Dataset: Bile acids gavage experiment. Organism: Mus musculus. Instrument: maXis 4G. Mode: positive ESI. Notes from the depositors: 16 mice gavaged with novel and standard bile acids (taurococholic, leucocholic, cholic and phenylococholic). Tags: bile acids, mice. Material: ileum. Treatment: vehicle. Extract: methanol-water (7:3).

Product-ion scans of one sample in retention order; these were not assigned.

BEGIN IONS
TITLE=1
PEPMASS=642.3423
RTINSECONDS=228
120.082 11
129.103 17
143.119 11
187.071 11
187.106 10
203.137 10
214.115 10
215.097 10
215.136 23
225.122 15
229.153 20
244.165 12
245.079 10
263.137 22
302.136 12
315.166 10
323.161 14
341.174 12
415.216 11
433.246 15
440.218 12
506.249 10
556.274 18
621.313 10
622.305 12
640.351 11
640.442 34
642.342 100
END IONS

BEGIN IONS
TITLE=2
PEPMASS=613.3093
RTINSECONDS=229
110.071 29
129.104 46
130.092 20
136.077 29
147.115 42
155.081 20
173.127 19
177.051 34
187.108 27
201.121 22
202.080 34
203.103 40
215.138 25
217.121 21
226.123 22
229.155 21
230.075 51
244.094 20
244.160 31
287.094 50
347.224 22
462.257 28
490.352 35
496.270 22
513.300 50
571.304 25
575.331 22
613.318 100
END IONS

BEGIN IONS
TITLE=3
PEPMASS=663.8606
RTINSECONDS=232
86.098 14
143.119 11
147.113 15
186.087 12
187.106 11
199.180 13
203.102 24
215.134 14
227.105 11
229.122 14
229.153 71
272.154 12
274.100 32
276.157 11
335.235 12
342.126 12
345.139 100
347.189 12
458.219 56
460.249 33
478.263 29
479.254 11
496.277 12
514.293 13
531.270 14
571.301 11
662.333 15
663.856 32
END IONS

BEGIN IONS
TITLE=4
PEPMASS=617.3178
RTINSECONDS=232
110.073 36
129.101 100
143.119 40
147.110 54
159.088 38
189.087 31
199.104 46
201.120 91
202.126 38
215.132 33
219.129 34
229.113 81
230.080 31
244.089 40
247.134 31
263.141 36
287.163 32
313.184 30
342.133 41
343.154 54
437.244 34
460.248 53
496.267 36
585.307 30
597.317 31
615.297 30
615.338 35
617.322 77
END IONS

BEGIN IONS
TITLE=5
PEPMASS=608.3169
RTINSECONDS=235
101.072 50
110.073 32
120.079 27
126.022 23
129.104 38
183.152 29
201.126 45
203.104 35
215.139 40
231.111 39
244.162 80
245.080 25
249.123 76
259.104 35
276.135 50
277.122 54
359.164 22
373.206 31
387.162 100
405.182 64
406.182 25
462.268 50
466.265 23
502.260 50
551.204 25
568.288 30
605.322 22
606.327 27
END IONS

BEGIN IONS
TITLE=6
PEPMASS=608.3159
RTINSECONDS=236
86.096 19
101.073 76
120.082 37
129.103 34
155.083 22
183.148 23
185.163 20
201.123 39
211.142 21
215.139 22
227.106 24
231.113 74
244.165 62
249.124 88
259.105 100
276.132 48
277.117 43
387.163 64
388.166 20
393.245 22
405.172 55
406.729 22
421.242 20
484.220 19
492.290 24
502.248 54
601.321 36
606.326 27
END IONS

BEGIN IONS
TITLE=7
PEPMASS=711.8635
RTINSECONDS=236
86.099 2
120.082 2
183.151 3
185.165 12
203.123 2
213.160 11
215.138 2
227.120 2
229.153 100
230.158 12
231.113 3
231.156 2
284.124 3
314.136 3
329.171 2
382.210 2
397.200 2
399.217 2
427.217 3
446.247 2
452.225 2
462.267 6
463.264 3
486.256 16
487.253 5
587.258 3
709.361 3
711.870 6
END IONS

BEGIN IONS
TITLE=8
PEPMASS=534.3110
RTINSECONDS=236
126.022 18
129.103 37
136.075 32
159.089 18
171.112 20
173.130 20
175.119 19
197.126 17
201.120 19
208.061 43
212.101 18
215.139 27
217.084 17
219.099 17
229.158 17
294.148 20
335.236 35
337.251 28
353.244 33
354.255 17
460.250 39
462.265 100
463.266 27
478.260 59
479.264 28
480.274 48
496.273 34
497.280 18
END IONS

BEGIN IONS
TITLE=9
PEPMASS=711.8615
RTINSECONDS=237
159.117 2
185.163 7
201.124 4
203.098 2
203.122 3
213.158 10
229.110 4
229.153 100
230.157 9
244.088 3
314.129 3
328.184 5
336.233 2
356.270 2
397.207 2
445.228 3
460.252 3
462.269 11
463.267 3
480.278 8
481.280 3
486.251 15
487.261 4
494.248 4
496.274 3
510.293 2
538.280 2
709.861 2
END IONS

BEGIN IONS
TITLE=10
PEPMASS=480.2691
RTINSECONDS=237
86.099 37
102.053 19
110.072 22
120.080 33
126.021 89
129.104 47
136.074 21
147.115 31
155.081 22
161.129 36
173.127 18
175.149 17
185.129 28
199.150 18
201.124 23
208.062 38
215.101 19
215.140 20
225.165 17
227.176 19
240.134 18
272.170 17
319.239 17
337.251 100
355.256 29
462.264 66
463.268 24
464.272 29
END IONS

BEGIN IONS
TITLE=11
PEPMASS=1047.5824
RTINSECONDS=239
462.265 16
463.273 7
478.264 12
480.274 82
481.279 22
482.277 7
494.255 12
496.272 24
498.288 22
499.283 9
512.264 13
513.266 5
514.280 38
515.282 18
516.298 100
517.300 43
518.295 12
530.272 10
531.281 8
532.290 24
533.315 12
538.279 11
1029.583 14
1030.590 8
1031.590 46
1032.588 17
1033.599 14
1047.583 22
END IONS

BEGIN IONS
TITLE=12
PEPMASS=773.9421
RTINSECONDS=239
126.023 3
337.249 3
338.254 1
355.260 4
462.265 32
463.268 10
464.264 2
478.261 2
480.275 100
481.278 30
482.276 10
483.277 1
494.253 3
498.286 22
499.289 5
500.296 2
512.263 1
514.276 2
514.803 2
515.299 1
516.298 31
517.300 10
518.301 3
519.301 1
END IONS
